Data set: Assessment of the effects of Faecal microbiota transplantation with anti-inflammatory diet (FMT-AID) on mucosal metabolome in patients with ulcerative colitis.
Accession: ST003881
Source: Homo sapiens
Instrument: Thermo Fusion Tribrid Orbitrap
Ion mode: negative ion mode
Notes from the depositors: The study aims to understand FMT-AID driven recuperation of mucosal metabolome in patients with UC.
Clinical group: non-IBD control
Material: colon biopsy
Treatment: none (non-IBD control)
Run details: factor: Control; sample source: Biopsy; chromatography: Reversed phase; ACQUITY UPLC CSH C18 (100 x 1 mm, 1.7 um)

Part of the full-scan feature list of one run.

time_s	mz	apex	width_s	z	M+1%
646	333.1840	1.7e4	7	-	-
646	500.2999	1.5e4	7	-	-
646	395.2629	1.5e4	114	-	-
646	508.3043	1.4e4	12	-	-
646	389.2464	9.6e3	32	-	-
646	448.2553	9.4e3	71	-	-
646	266.1476	8.8e3	20	-	-
648	442.1666	3.2e4	14	-	-
648	452.2868	2.3e4	66	-	-
648	342.1992	2.2e4	64	-	-
648	301.2388	1.9e4	18	-	-
648	494.3257	1.8e4	18	-	-
648	291.1641	1.7e4	94	-	-
648	546.3930	1.7e4	14	-	-
648	405.2777	1.6e4	107	-	-
648	339.1736	1.5e4	89	-	-
648	351.2541	1.5e4	9	-	-
648	363.2544	1.4e4	9	-	-
648	311.2301	1.3e4	61	-	-
648	166.9985	1.3e4	100	-	-
648	297.1629	1.3e4	46	-	-
648	294.1788	1.2e4	69	-	-
648	310.1780	1.1e4	108	-	-
648	165.0193	9.9e3	48	-	-
648	100.9448	9.5e3	27	-	-
648	481.2569	8.8e3	41	-	-
649	420.2517	5.9e4	11	-	-
649	496.3411	4.3e4	14	1	26
649	299.2227	3.5e4	7	-	-
649	377.2464	3.2e4	117	-	-
649	477.3431	2.4e4	16	-	-
649	510.3201	2.3e4	7	-	-
649	311.1604	1.5e4	16	-	-
651	632.3183	7.9e4	12	1	27
651	343.2491	6.7e4	9	-	-
651	612.3311	4.0e4	7	-	-
651	489.2861	3.5e4	21	-	-
651	509.3959	2.5e4	7	-	-
651	347.2594	2.2e4	11	-	-
653	333.2205	6.3e4	11	1	19
653	554.3020	5.0e4	11	-	-
653	711.4234	4.0e4	11	1	40
653	412.3433	3.9e4	9	-	-
653	458.2680	3.5e4	12	-	-
653	504.3097	3.0e4	12	-	-
653	650.2769	2.8e4	7	-	-
653	435.2340	1.2e4	7	-	-
655	529.2809	3.3e4	9	-	-
655	399.1845	2.8e4	7	-	-
655	345.2648	2.7e4	9	-	-
655	74.8145	2.3e4	7	-	-
655	836.7724	1.7e4	7	-	-
655	429.2173	1.6e4	9	-	-
655	74.8152	1.5e4	7	-	-
656	727.4187	2.1e4	9	-	-
658	544.2662	3.6e4	11	-	-
658	461.3274	1.9e4	27	-	-
658	476.2980	1.7e4	7	-	-
658	554.3831	1.4e4	14	-	-
658	395.2746	1.3e4	14	-	-
658	169.0870	1.2e4	67	-	-
660	365.2699	3.2e4	9	-	-
660	299.2232	3.1e4	16	-	-
660	175.0783	2.1e4	226	-	-
660	424.2554	1.5e4	135	-	-
660	857.6761	1.1e4	12	-	-
660	173.9261	1.0e4	20	-	-
660	99.0086	9.2e3	16	-	-
660	231.0515	9.0e3	11	-	-
660	138.0195	8.1e3	16	-	-
660	103.0035	8.1e3	9	-	-
660	140.0352	7.5e3	11	-	-
662	614.3467	4.2e4	5	-	-
662	463.3434	1.8e4	34	-	-
662	507.3695	1.7e4	37	-	-
662	383.1898	1.6e4	19	-	-
662	383.3532	1.1e4	43	-	-
662	178.9773	1.0e4	53	-	-
662	328.1621	9.8e3	14	-	-
662	295.1376	8.3e3	18	-	-
662	621.3059	7.7e3	12	-	-
664	514.2780	5.3e4	83	1	16
664	91.0050	5.1e4	25	-	-
664	568.4947	3.9e4	14	1	45
664	335.2636	2.0e4	110	-	-
664	311.1806	1.2e4	18	-	-
664	389.2699	1.1e4	12	-	-
664	465.3586	1.1e4	27	-	-
664	325.2751	1.1e4	14	-	-
664	749.5717	1.1e4	9	-	-
664	379.2690	8.3e3	11	-	-
665	490.3304	6.4e4	21	1	30
665	626.2770	5.4e4	11	1	33
665	283.2645	4.4e4	28	1	21
665	584.5165	3.8e4	43	-	-
665	90.9938	2.8e4	35	-	-
665	557.3212	2.5e4	19	-	-
665	325.2385	1.9e4	12	-	-
665	610.5423	1.3e4	14	-	-
665	465.2983	1.0e4	41	-	-
665	699.5171	8.6e3	19	-	-
667	540.3555	6.1e4	9	1	30
667	282.2521	4.3e4	18	-	-
667	540.3623	3.1e4	9	-	-
667	612.2615	3.0e4	9	-	-
667	540.4670	2.5e4	7	-	-
667	540.3692	2.3e4	7	-	-
667	135.0823	2.1e4	7	-	-
667	584.3569	2.0e4	7	-	-
669	271.2281	8.3e4	9	1	19
669	590.3466	8.3e4	11	1	33
669	947.6119	5.7e4	7	-	-
669	452.2975	3.5e4	9	-	-
669	452.1713	1.5e4	9	-	-
669	973.6281	1.4e4	9	-	-
669	133.0141	1.4e4	51	-	-
669	329.2700	1.2e4	19	-	-
669	345.2437	8.7e3	14	-	-
671	520.2660	6.9e4	9	-	-
671	513.3224	5.0e4	9	1	38
671	435.2882	3.8e4	108	1	26
671	368.2808	3.3e4	7	-	-
671	552.2041	2.4e4	7	-	-
671	653.4061	2.3e4	7	-	-
671	313.2750	1.6e4	9	-	-
671	512.3366	1.6e4	12	-	-
671	477.2984	9.1e3	41	-	-
672	447.2518	4.0e4	121	-	-
672	381.1741	3.8e4	16	-	-
672	535.4011	1.8e4	46	-	-
672	341.2699	1.4e4	9	-	-
672	421.2724	1.2e4	108	-	-
672	305.2254	1.2e4	46	-	-
672	408.2604	1.0e4	44	-	-
672	227.1290	9.3e3	48	-	-
672	311.1078	8.5e3	25	-	-
672	289.1482	8.0e3	7	-	-
672	328.2575	7.7e3	12	-	-
672	487.3429	6.9e3	19	-	-
674	750.5456	7.5e4	50	1	50
674	423.2519	6.9e4	126	-	-
674	742.5400	6.2e4	35	1	52
674	701.4276	5.9e4	7	-	-
674	655.4221	5.8e4	7	1	49
674	433.2726	4.7e4	105	1	19
674	726.5454	2.4e4	34	1	47
674	698.5135	1.9e4	71	-	-
674	299.2018	1.9e4	9	-	-
674	550.3515	1.8e4	9	-	-
674	424.2841	1.8e4	7	-	-
674	746.5140	1.7e4	37	-	-
674	747.5182	1.5e4	28	-	-
674	749.5331	1.5e4	100	-	-
674	381.3377	1.5e4	35	-	-
674	774.5453	1.4e4	62	1	65
674	325.1958	1.2e4	23	-	-
674	776.5616	1.2e4	27	-	-
674	766.5402	1.1e4	94	-	-
674	557.4581	1.0e4	25	-	-
674	598.5056	9.6e3	12	-	-
674	768.5558	9.1e3	12	-	-
674	533.3856	6.9e3	11	-	-
674	112.0232	6.9e3	9	-	-
674	115.9067	6.8e3	12	-	-
676	722.5137	7.6e4	103	1	50
676	506.3254	3.8e4	12	1	25
676	566.3800	1.4e4	7	-	-
676	700.5295	1.4e4	57	-	-
676	342.2650	1.3e4	7	-	-
676	353.3060	1.0e4	23	-	-
676	773.5345	9.2e3	21	-	-
676	771.5191	8.9e3	43	-	-
676	172.9914	8.0e3	21	-	-
676	156.0665	7.8e3	46	-	-
678	556.3179	6.4e4	12	-	-
678	448.2835	4.6e4	12	1	27
678	731.4051	2.8e4	9	-	-
678	652.2926	2.7e4	11	-	-
678	558.3146	2.0e4	14	-	-
678	638.2771	1.7e4	9	-	-
678	696.3049	1.2e4	9	-	-
678	583.3363	1.1e4	7	-	-
678	141.5862	1.1e4	7	-	-
678	610.3731	9.4e3	7	-	-
678	724.5293	9.2e3	12	-	-
679	478.3178	5.5e4	7	1	32
679	478.1796	3.2e4	11	-	-
679	999.6434	3.0e4	7	-	-
679	478.2682	2.7e4	11	-	-
679	114.0559	7.5e3	21	-	-
681	173.5387	7.0e4	12	-	-
681	578.2194	4.8e4	11	1	27
681	91.0131	2.9e4	60	-	-
681	437.3271	2.2e4	11	-	-
681	957.5966	2.1e4	7	-	-
681	608.2523	1.9e4	9	-	-
681	119.5731	1.8e4	9	-	-
681	479.2774	1.6e4	21	-	-
681	457.2270	1.6e4	12	-	-
683	331.2644	7.6e4	16	1	24
